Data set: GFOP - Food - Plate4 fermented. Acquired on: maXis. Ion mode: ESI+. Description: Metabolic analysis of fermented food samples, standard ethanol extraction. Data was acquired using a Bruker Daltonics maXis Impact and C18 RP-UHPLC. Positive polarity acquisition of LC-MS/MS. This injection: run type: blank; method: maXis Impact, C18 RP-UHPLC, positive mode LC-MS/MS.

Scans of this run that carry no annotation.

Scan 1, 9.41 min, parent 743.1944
strong (>30%): 603.5319 605.5425 184.0753 467.3080 496.3281 117.0918 737.5040 604.5345 409.2662 233.1732

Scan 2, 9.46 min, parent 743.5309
strong (>30%): 603.5330 467.3132 184.0735 605.5497 409.2683 447.2983 389.2492 157.1223 737.5049 621.4257

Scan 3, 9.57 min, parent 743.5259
strong (>30%): 184.0730 603.5413 601.5223 496.3245 117.0916 605.5543 389.2545 554.8801 438.2891 604.5268

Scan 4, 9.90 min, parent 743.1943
strong (>30%): 117.0924 603.5354 601.5199 184.0759 115.0771 602.5227 605.5512 621.4193 409.2715 438.2863

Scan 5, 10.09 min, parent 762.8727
strong (>30%): 184.0735
medium (5-30%): 409.2650 496.3352 117.0921 380.2505 467.8105 447.2883 408.2574 554.3734 563.3741

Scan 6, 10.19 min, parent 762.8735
strong (>30%): 184.0744 117.0903 467.3088
medium (5-30%): 525.3448 496.3337 380.2419 438.2848 621.4227 380.7455 438.7862

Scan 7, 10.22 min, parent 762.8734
strong (>30%): 184.0737 409.2645 467.3093
medium (5-30%): 438.2848 496.3255 380.2478 447.2924 505.3386 186.1260 389.2509

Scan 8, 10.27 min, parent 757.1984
strong (>30%): 438.2860 467.3058 496.3307 409.2665 380.2484 525.3497 447.2918 117.0919 184.0726 583.3887

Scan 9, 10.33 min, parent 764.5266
strong (>30%): 764.5263
medium (5-30%): 438.2886 467.3098
weak (<5%): 409.2635 496.3265 380.2454 447.2906 525.3513 737.4983 679.4619

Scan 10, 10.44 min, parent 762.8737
strong (>30%): 525.3486 184.0717 438.2860 467.3082 496.3313 409.2654 117.0920 737.4998 447.2945 612.4104

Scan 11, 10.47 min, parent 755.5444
strong (>30%): 467.3083 496.3304 409.2668 438.2867 525.3494 554.3734 380.2469 447.2934 467.8090 117.0917

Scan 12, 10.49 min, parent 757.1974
strong (>30%): 467.3084 409.2678 438.2890 496.3307 525.3494 380.2472 447.2935 438.7892 467.8108 505.3359

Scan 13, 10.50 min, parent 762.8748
strong (>30%): 409.2664 438.2874 496.3283 467.3072 737.5000 186.1246 467.8102 380.2469 438.7923 351.2242

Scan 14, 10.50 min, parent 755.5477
strong (>30%): 467.3085 438.2888 496.3291 409.2668 525.3513 447.2930 380.2466 117.0916 467.8098 554.3715

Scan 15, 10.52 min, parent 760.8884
strong (>30%): 467.3082 438.2880 409.2688 496.3291 525.3489 496.8318 525.8527 467.8102 438.7890 380.2473

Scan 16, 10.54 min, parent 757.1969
strong (>30%): 467.3093 438.2878 496.3300 409.2652 525.3511 117.0922 380.2468 389.2509 447.2939 505.3328

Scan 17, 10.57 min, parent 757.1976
strong (>30%): 438.2875 467.3088 496.3306 409.2675 525.3517 380.2461 554.3722 467.8075 389.2518 117.0913

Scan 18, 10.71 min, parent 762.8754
strong (>30%): 467.3101 496.3294 438.2887 409.2681 380.2464 447.2925 525.3516 554.3688 583.3939 496.8286

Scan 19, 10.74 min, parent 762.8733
strong (>30%): 496.3307 525.3490 438.2871 117.0921 467.3092 409.2698 380.2469 554.3757 737.5063 679.4592

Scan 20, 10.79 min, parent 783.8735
strong (>30%): 783.8729 184.0739
medium (5-30%): 438.2878 190.9012 496.3256 467.3040 409.2643 764.8646 525.3408 447.2903

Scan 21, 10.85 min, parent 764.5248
strong (>30%): 764.5259
medium (5-30%): 467.3092
weak (<5%): 409.2661 117.0918 389.2514 438.2870 525.3495 175.1317 679.4590 447.2954

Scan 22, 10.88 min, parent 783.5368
strong (>30%): 783.5381
medium (5-30%): 184.0739 438.2850 467.3106 525.3591 351.2244 380.2440
weak (<5%): 409.2687 496.3271 447.3010

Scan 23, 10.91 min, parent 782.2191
strong (>30%): 496.3260 525.3483 467.3097 409.2669 117.0914 438.2874 554.3714 371.2479 505.3311 175.1346

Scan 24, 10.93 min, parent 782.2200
strong (>30%): 438.2845 467.3094 184.0762 380.2418 496.3284 447.2988 389.2482 409.2686 496.8308 467.8131

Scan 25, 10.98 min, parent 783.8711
strong (>30%): 783.8724
medium (5-30%): 467.3080
weak (<5%): 409.2679 525.3477 496.3274 438.2847 563.3762 554.3689 447.2958 438.7886

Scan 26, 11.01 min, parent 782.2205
strong (>30%): 467.3124 496.3305 438.2879 496.8297 554.3719 409.2674 447.2924 525.3483 679.4626 583.3892

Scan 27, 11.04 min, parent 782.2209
strong (>30%): 467.3078 496.3292 438.2872 409.2672 525.3527 737.5039 438.7885 380.2487 554.3733 447.2917

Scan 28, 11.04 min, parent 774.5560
strong (>30%): 467.3102 438.2891 496.3307 409.2672 525.3500 496.8333 438.7909 389.2529 380.2449 554.3729

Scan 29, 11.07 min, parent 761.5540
strong (>30%): 117.0916 175.1346 496.3314 389.2461 467.3046 190.9005 313.2005
medium (5-30%): 679.4540 233.1716 583.3846

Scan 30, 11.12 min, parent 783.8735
strong (>30%): 783.8725
medium (5-30%): 496.3294
weak (<5%): 467.3090 438.2869 554.3725 525.3503 467.8107 438.7892 409.2688 380.2470
